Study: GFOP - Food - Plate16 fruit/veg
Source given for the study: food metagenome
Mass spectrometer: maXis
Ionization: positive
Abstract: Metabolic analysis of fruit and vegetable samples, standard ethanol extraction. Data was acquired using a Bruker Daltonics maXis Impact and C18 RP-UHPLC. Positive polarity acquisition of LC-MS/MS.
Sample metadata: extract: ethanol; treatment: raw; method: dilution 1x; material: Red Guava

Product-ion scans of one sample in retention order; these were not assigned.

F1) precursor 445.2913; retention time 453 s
149.131, 0.03 | 151.074, 0.03 | 177.092, 0.02 | 205.086, 0.47 | 206.089, 0.06 | 223.096, 1.00 | 224.099, 0.15 | 225.101, 0.02 | 237.114, 0.02 | 239.091, 0.01

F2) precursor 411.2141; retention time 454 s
151.075, 0.72 | 167.034, 0.08 | 177.091, 0.06 | 191.105, 0.24 | 195.029, 1.00 | 205.123, 0.06 | 237.076, 0.19 | 285.146, 0.87 | 286.148, 0.17 | 411.212, 0.36

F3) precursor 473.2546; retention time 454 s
195.028, 1.00 | 196.033, 0.12 | 205.086, 0.12 | 219.102, 0.25 | 223.095, 0.15 | 237.076, 0.27 | 237.110, 0.43 | 238.081, 0.05 | 238.112, 0.07 | 471.344, 0.08

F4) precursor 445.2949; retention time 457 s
107.087, 0.01 | 123.117, 0.01 | 149.060, 0.01 | 149.133, 0.03 | 177.089, 0.02 | 205.086, 0.69 | 206.089, 0.09 | 223.096, 1.00 | 224.099, 0.16 | 225.101, 0.02

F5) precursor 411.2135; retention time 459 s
149.055, 0.05 | 195.028, 0.61 | 219.105, 0.12 | 237.073, 0.15 | 237.116, 0.16 | 285.146, 1.00 | 286.149, 0.19 | 303.154, 0.05 | 411.213, 0.77

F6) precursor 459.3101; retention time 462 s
177.054, 0.05 | 181.049, 0.03 | 195.027, 0.14 | 196.028, 0.02 | 205.086, 0.03 | 219.100, 0.38 | 220.102, 0.07 | 223.096, 0.06 | 237.112, 1.00 | 238.115, 0.16

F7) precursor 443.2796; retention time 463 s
177.090, 0.03 | 195.029, 0.03 | 205.086, 0.56 | 206.088, 0.08 | 219.101, 0.09 | 220.104, 0.02 | 223.096, 1.00 | 224.099, 0.14 | 237.112, 0.19 | 238.116, 0.04

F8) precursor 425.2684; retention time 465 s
121.101, 0.02 | 147.115, 0.06 | 163.149, 0.03 | 177.090, 0.03 | 195.027, 0.16 | 205.086, 0.81 | 206.089, 0.11 | 223.096, 1.00 | 224.099, 0.14 | 425.270, 0.03

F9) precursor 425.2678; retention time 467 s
121.064, 0.02 | 133.085, 0.03 | 147.117, 0.07 | 177.091, 0.03 | 195.028, 0.07 | 205.085, 0.69 | 206.090, 0.09 | 223.096, 1.00 | 224.099, 0.14 | 225.101, 0.02

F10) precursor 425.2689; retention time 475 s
147.116, 0.05 | 167.036, 0.04 | 177.093, 0.05 | 195.027, 0.35 | 205.086, 0.72 | 206.088, 0.10 | 223.056, 0.07 | 223.095, 1.00 | 224.098, 0.14 | 365.105, 0.07

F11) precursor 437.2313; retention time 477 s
145.100, 0.03 | 149.132, 0.03 | 193.010, 0.02 | 195.028, 1.00 | 196.031, 0.05 | 219.102, 0.08 | 237.075, 0.27 | 237.112, 0.17 | 238.078, 0.02 | 238.116, 0.01

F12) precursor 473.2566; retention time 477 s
147.117, 0.05 | 195.028, 1.00 | 196.030, 0.13 | 219.101, 0.08 | 223.094, 0.06 | 237.075, 0.24 | 237.111, 0.18 | 238.079, 0.05 | 238.111, 0.03 | 251.091, 0.05

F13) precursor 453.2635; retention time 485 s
145.100, 0.03 | 159.114, 0.03 | 195.028, 1.00 | 196.029, 0.07 | 219.100, 0.26 | 237.079, 0.12 | 237.110, 0.45 | 238.116, 0.04 | 251.094, 0.09 | 251.127, 0.03

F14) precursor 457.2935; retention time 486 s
195.028, 0.90 | 196.031, 0.16 | 203.178, 0.06 | 205.084, 0.06 | 219.101, 0.40 | 223.094, 0.14 | 237.077, 0.15 | 237.112, 1.00 | 238.115, 0.13 | 251.093, 0.10

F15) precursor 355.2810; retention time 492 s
131.049, 0.09 | 132.052, 0.05 | 179.033, 0.79 | 197.043, 0.21 | 205.079, 0.08 | 221.080, 0.48 | 223.096, 0.06 | 283.096, 0.26 | 325.141, 0.57 | 355.284, 1.00

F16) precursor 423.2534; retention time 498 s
131.086, 0.03 | 145.097, 0.06 | 177.092, 0.06 | 201.160, 0.02 | 205.085, 0.99 | 206.088, 0.12 | 213.164, 0.04 | 223.096, 1.00 | 224.101, 0.13 | 365.108, 0.04

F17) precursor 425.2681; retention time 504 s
147.117, 0.03 | 149.096, 0.03 | 161.132, 0.05 | 173.134, 0.03 | 177.090, 0.04 | 205.085, 0.82 | 206.090, 0.10 | 215.175, 0.02 | 223.096, 1.00 | 224.100, 0.12

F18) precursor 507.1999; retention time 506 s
181.047, 0.10 | 219.066, 0.11 | 219.101, 0.65 | 220.104, 0.12 | 237.075, 0.12 | 237.112, 1.00 | 238.113, 0.17 | 271.095, 0.70 | 272.097, 0.12 | 283.096, 0.19

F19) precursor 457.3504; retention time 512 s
121.101, 0.08 | 195.028, 1.00 | 196.033, 0.11 | 205.196, 0.04 | 219.101, 0.26 | 237.076, 0.09 | 237.112, 0.55 | 238.118, 0.06 | 251.092, 0.06 | 457.350, 0.90

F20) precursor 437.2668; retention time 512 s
145.098, 0.11 | 177.056, 0.07 | 195.028, 0.71 | 196.034, 0.09 | 201.092, 0.06 | 219.101, 0.80 | 223.094, 0.08 | 237.074, 0.25 | 237.111, 1.00 | 238.115, 0.11

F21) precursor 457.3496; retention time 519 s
195.028, 1.00 | 196.033, 0.07 | 205.087, 0.06 | 219.102, 0.37 | 220.104, 0.06 | 223.096, 0.18 | 237.077, 0.17 | 237.112, 0.65 | 238.116, 0.11 | 457.350, 0.43

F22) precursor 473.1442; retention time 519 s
133.101, 0.04 | 195.028, 1.00 | 196.032, 0.17 | 219.101, 0.26 | 220.103, 0.07 | 223.096, 0.05 | 237.078, 0.24 | 237.112, 0.62 | 238.114, 0.12 | 251.043, 0.04

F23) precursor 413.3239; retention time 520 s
209.116, 0.11 | 413.324, 1.00

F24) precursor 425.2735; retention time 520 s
135.115, 0.05 | 149.129, 0.05 | 183.028, 0.06 | 195.029, 0.14 | 203.051, 0.07 | 205.086, 0.54 | 206.089, 0.10 | 223.095, 1.00 | 224.100, 0.07 | 365.107, 0.06

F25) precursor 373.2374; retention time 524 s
177.054, 0.13 | 195.064, 0.06 | 204.078, 0.07 | 219.100, 0.79 | 220.106, 0.20 | 237.111, 1.00 | 238.117, 0.15 | 245.117, 0.06 | 263.124, 0.12 | 303.160, 0.05

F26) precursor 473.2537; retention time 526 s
147.115, 0.04 | 161.127, 0.04 | 195.028, 1.00 | 196.029, 0.17 | 219.069, 0.05 | 223.100, 0.04 | 237.076, 0.20 | 237.113, 0.14 | 251.093, 0.09 | 261.080, 0.07

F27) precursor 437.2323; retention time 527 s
145.101, 0.16 | 147.117, 0.03 | 159.118, 0.02 | 161.131, 0.04 | 195.028, 1.00 | 196.032, 0.10 | 219.101, 0.08 | 237.076, 0.16 | 237.112, 0.13 | 261.074, 0.04

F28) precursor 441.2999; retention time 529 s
147.117, 0.04 | 177.093, 0.04 | 195.028, 0.68 | 196.030, 0.08 | 219.101, 0.49 | 220.104, 0.07 | 237.077, 0.19 | 237.111, 1.00 | 238.115, 0.16 | 247.061, 0.07

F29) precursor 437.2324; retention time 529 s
147.116, 0.05 | 195.028, 0.86 | 196.031, 0.08 | 219.101, 0.41 | 235.062, 0.04 | 237.076, 0.22 | 237.111, 1.00 | 238.115, 0.05 | 247.057, 0.06 | 261.073, 0.06

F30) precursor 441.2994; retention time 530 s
147.117, 0.03 | 149.132, 0.05 | 177.054, 0.06 | 177.089, 0.04 | 195.029, 0.48 | 196.033, 0.06 | 219.101, 0.49 | 220.104, 0.09 | 237.111, 1.00 | 238.115, 0.15

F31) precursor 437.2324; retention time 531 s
145.101, 0.14 | 147.118, 0.05 | 161.132, 0.04 | 193.013, 0.05 | 195.028, 1.00 | 196.029, 0.08 | 219.102, 0.25 | 237.075, 0.14 | 237.112, 0.60 | 261.070, 0.05

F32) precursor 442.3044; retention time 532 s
149.130, 0.05 | 195.029, 0.61 | 196.032, 0.09 | 219.100, 0.52 | 220.105, 0.06 | 237.076, 0.17 | 237.111, 1.00 | 238.081, 0.06 | 238.114, 0.12 | 261.074, 0.06

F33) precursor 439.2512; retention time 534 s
145.102, 0.05 | 147.116, 0.05 | 161.130, 0.05 | 195.029, 0.64 | 196.031, 0.08 | 219.102, 0.47 | 220.104, 0.07 | 237.076, 0.24 | 237.111, 1.00 | 238.114, 0.12

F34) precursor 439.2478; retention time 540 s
147.118, 0.08 | 181.049, 0.07 | 195.028, 1.00 | 196.030, 0.12 | 219.101, 0.42 | 220.104, 0.08 | 237.077, 0.28 | 237.110, 0.89 | 238.116, 0.12 | 247.058, 0.07

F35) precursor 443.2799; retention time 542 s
177.054, 0.06 | 195.028, 0.23 | 196.034, 0.05 | 219.101, 0.40 | 220.102, 0.07 | 221.081, 0.10 | 223.098, 0.05 | 237.111, 1.00 | 238.115, 0.28 | 239.089, 0.17

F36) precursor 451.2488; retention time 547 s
145.101, 0.10 | 147.115, 0.05 | 187.150, 0.04 | 193.013, 0.05 | 195.027, 1.00 | 196.032, 0.08 | 201.165, 0.04 | 251.092, 0.07 | 287.058, 0.14

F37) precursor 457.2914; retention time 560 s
161.133, 0.04 | 195.027, 1.00 | 196.031, 0.16 | 203.181, 0.04 | 237.078, 0.05 | 237.111, 0.05 | 251.091, 0.14 | 252.091, 0.04 | 345.170, 0.05 | 401.224, 0.14

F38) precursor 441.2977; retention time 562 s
149.131, 0.05 | 177.088, 0.05 | 195.028, 0.50 | 201.091, 0.04 | 219.068, 0.05 | 219.101, 0.68 | 220.105, 0.08 | 237.079, 0.21 | 237.111, 1.00 | 238.115, 0.17

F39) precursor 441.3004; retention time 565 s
163.077, 0.01 | 177.056, 0.03 | 181.050, 0.02 | 195.029, 0.16 | 219.102, 0.38 | 220.104, 0.05 | 237.077, 0.07 | 237.112, 1.00 | 238.114, 0.13 | 239.115, 0.01

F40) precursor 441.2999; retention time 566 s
177.056, 0.05 | 195.029, 0.59 | 196.034, 0.06 | 201.159, 0.03 | 215.178, 0.03 | 219.101, 0.47 | 220.098, 0.04 | 237.074, 0.25 | 237.113, 1.00 | 238.116, 0.13

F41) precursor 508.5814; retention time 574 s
203.051, 0.04 | 508.582, 1.00

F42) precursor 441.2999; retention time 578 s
177.055, 0.05 | 177.090, 0.03 | 195.028, 0.06 | 219.101, 0.52 | 220.104, 0.08 | 237.111, 1.00 | 238.115, 0.15 | 239.117, 0.02 | 247.060, 0.02 | 441.297, 0.02

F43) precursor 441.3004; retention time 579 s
177.055, 0.05 | 177.091, 0.03 | 195.030, 0.03 | 201.091, 0.02 | 204.078, 0.02 | 219.101, 0.56 | 220.104, 0.09 | 237.111, 1.00 | 238.115, 0.14 | 239.117, 0.01

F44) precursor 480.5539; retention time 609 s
203.045, 0.03 | 480.549, 1.00

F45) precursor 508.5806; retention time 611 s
203.051, 0.07 | 505.339, 0.02 | 506.581, 0.04 | 508.581, 1.00

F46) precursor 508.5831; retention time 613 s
203.052, 0.06 | 508.581, 1.00

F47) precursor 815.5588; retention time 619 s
184.073, 0.88 | 185.075, 0.05 | 337.106, 0.05 | 389.244, 0.05 | 631.565, 0.56 | 632.570, 0.20 | 633.568, 0.08 | 812.611, 0.06 | 813.627, 0.05 | 815.562, 1.00

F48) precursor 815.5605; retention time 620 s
184.073, 0.57 | 185.075, 0.04 | 186.122, 0.04 | 447.285, 0.05 | 563.376, 0.04 | 621.421, 0.04 | 631.567, 0.44 | 632.572, 0.15 | 812.607, 0.06 | 815.562, 1.00

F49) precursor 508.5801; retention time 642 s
203.051, 0.04 | 365.103, 0.03 | 508.582, 1.00

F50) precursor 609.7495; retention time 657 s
203.053, 0.13 | 282.322, 0.05 | 365.077, 0.05 | 365.105, 0.08 | 438.293, 0.05 | 609.744, 1.00

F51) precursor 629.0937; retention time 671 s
365.104, 0.06 | 389.249, 0.04 | 409.270, 0.03 | 447.297, 0.03 | 467.313, 0.03 | 496.324, 0.03 | 505.329, 0.05 | 554.366, 0.02 | 563.371, 0.03 | 629.095, 1.00

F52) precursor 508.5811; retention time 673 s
254.247, 0.04 | 254.285, 0.04 | 282.283, 0.06 | 508.582, 1.00

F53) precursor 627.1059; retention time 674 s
313.199, 0.11 | 365.105, 0.13 | 438.785, 0.10 | 447.289, 0.15 | 505.330, 0.10 | 542.020, 0.16 | 621.410, 0.10 | 624.034, 1.00 | 625.041, 0.29 | 625.401, 0.13

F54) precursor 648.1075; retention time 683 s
117.090, 0.06 | 351.221, 0.05 | 365.104, 0.07 | 371.242, 0.04 | 380.243, 0.05 | 389.250, 0.07 | 409.269, 0.05 | 447.293, 0.05 | 563.379, 0.08 | 648.107, 1.00

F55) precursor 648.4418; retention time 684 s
186.121, 0.06 | 365.102, 0.05 | 380.245, 0.05 | 389.244, 0.05 | 409.268, 0.07 | 438.285, 0.08 | 447.296, 0.05 | 496.323, 0.04 | 621.413, 0.06 | 648.442, 1.00

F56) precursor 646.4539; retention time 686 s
365.107, 0.68 | 380.242, 0.76 | 389.251, 0.94 | 429.276, 0.50 | 438.285, 1.00 | 438.789, 0.50 | 447.300, 0.76 | 467.304, 0.56 | 563.374, 0.77 | 621.417, 0.57

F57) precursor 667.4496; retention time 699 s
409.264, 0.05 | 438.285, 0.06 | 447.295, 0.06 | 481.305, 0.04 | 563.387, 0.05 | 568.367, 0.04 | 621.415, 0.05 | 622.021, 0.04 | 651.762, 0.05 | 667.449, 1.00

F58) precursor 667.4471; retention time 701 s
365.108, 0.06 | 409.265, 0.05 | 447.294, 0.06 | 467.307, 0.06 | 475.294, 0.05 | 496.829, 0.04 | 563.382, 0.04 | 651.448, 0.06 | 651.777, 0.08 | 667.448, 1.00

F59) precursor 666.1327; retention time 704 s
175.136, 0.60 | 365.103, 0.86 | 380.251, 0.50 | 438.283, 0.54 | 447.300, 0.50 | 467.304, 0.76 | 475.291, 0.93 | 481.307, 1.00 | 505.333, 0.66 | 651.446, 0.51

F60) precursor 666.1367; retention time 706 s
157.102, 0.34 | 365.110, 1.00 | 389.254, 0.37 | 409.274, 0.54 | 438.282, 0.70 | 447.294, 0.35 | 467.305, 0.44 | 467.813, 0.58 | 496.832, 0.52 | 563.375, 0.54

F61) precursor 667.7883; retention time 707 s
365.107, 0.06 | 380.246, 0.03 | 389.250, 0.05 | 409.269, 0.06 | 438.291, 0.07 | 447.290, 0.04 | 496.263, 0.03 | 496.839, 0.03 | 651.430, 0.03 | 667.786, 1.00

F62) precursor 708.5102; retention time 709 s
439.212, 0.16 | 495.266, 0.59 | 496.270, 0.21 | 551.329, 0.89 | 552.328, 0.24 | 607.390, 1.00 | 608.395, 0.37 | 609.393, 0.13 | 663.452, 0.93 | 664.455, 0.47

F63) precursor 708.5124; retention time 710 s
365.104, 0.14 | 439.203, 0.16 | 495.264, 0.81 | 496.276, 0.28 | 551.330, 1.00 | 552.333, 0.28 | 607.393, 0.93 | 608.400, 0.30 | 663.454, 0.82 | 664.458, 0.49

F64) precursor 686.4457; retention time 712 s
87.044, 0.06 | 394.243, 0.05 | 510.323, 0.05 | 591.378, 0.05 | 597.393, 0.05 | 671.108, 0.04 | 683.437, 0.04 | 686.448, 1.00

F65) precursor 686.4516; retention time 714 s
423.262, 0.07 | 451.287, 0.05 | 475.286, 0.07 | 481.320, 0.07 | 510.827, 0.06 | 533.323, 0.10 | 539.357, 0.07 | 670.788, 0.12 | 671.112, 0.08 | 686.450, 1.00

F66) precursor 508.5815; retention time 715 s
203.055, 0.06 | 508.582, 1.00

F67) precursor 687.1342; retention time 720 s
380.748, 0.04 | 389.254, 0.03 | 409.268, 0.04 | 438.291, 0.04 | 559.523, 0.04 | 563.380, 0.04 | 670.792, 0.03 | 679.458, 0.04 | 685.436, 0.15 | 687.135, 1.00

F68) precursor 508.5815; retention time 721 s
507.325, 0.04 | 508.501, 0.05 | 508.581, 1.00

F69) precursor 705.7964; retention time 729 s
365.108, 0.17 | 417.241, 0.08 | 423.262, 0.09 | 452.287, 0.09 | 533.325, 0.08 | 539.349, 0.10 | 591.357, 0.07 | 686.787, 0.07 | 690.463, 0.09 | 705.796, 1.00

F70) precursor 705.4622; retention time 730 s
252.970, 0.05 | 365.098, 0.12 | 417.247, 0.06 | 423.256, 0.05 | 452.294, 0.05 | 510.328, 0.06 | 533.328, 0.05 | 539.856, 0.06 | 591.375, 0.04 | 705.464, 1.00

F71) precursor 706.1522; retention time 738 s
365.109, 0.15 | 438.287, 0.07 | 496.328, 0.07 | 706.142, 1.00

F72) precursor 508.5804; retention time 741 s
203.052, 0.05 | 280.956, 0.05 | 508.582, 1.00

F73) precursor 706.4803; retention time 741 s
226.951, 0.05 | 365.092, 0.04 | 438.281, 0.06 | 447.285, 0.05 | 706.484, 1.00

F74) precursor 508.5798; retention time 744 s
158.963, 0.04 | 254.286, 0.05 | 492.540, 0.04 | 508.581, 1.00

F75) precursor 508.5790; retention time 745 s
203.055, 0.07 | 254.280, 0.04 | 282.322, 0.04 | 492.547, 0.04 | 505.331, 0.04 | 508.583, 1.00

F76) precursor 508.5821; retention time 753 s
254.282, 0.04 | 280.964, 0.04 | 506.567, 0.04 | 508.582, 1.00

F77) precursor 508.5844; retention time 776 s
203.054, 0.07 | 280.962, 0.05 | 508.578, 1.00

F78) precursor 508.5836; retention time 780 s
203.051, 0.09 | 280.962, 0.05 | 508.580, 1.00

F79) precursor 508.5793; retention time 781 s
203.048, 0.06 | 280.966, 0.05 | 365.105, 0.05 | 492.558, 0.05 | 506.340, 0.03 | 508.583, 1.00

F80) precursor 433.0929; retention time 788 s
90.976, 0.16 | 158.964, 0.12 | 184.888, 0.14 | 185.042, 0.24 | 203.052, 0.45 | 221.066, 0.03 | 226.951, 0.11 | 252.876, 0.06 | 365.105, 1.00 | 366.108, 0.15
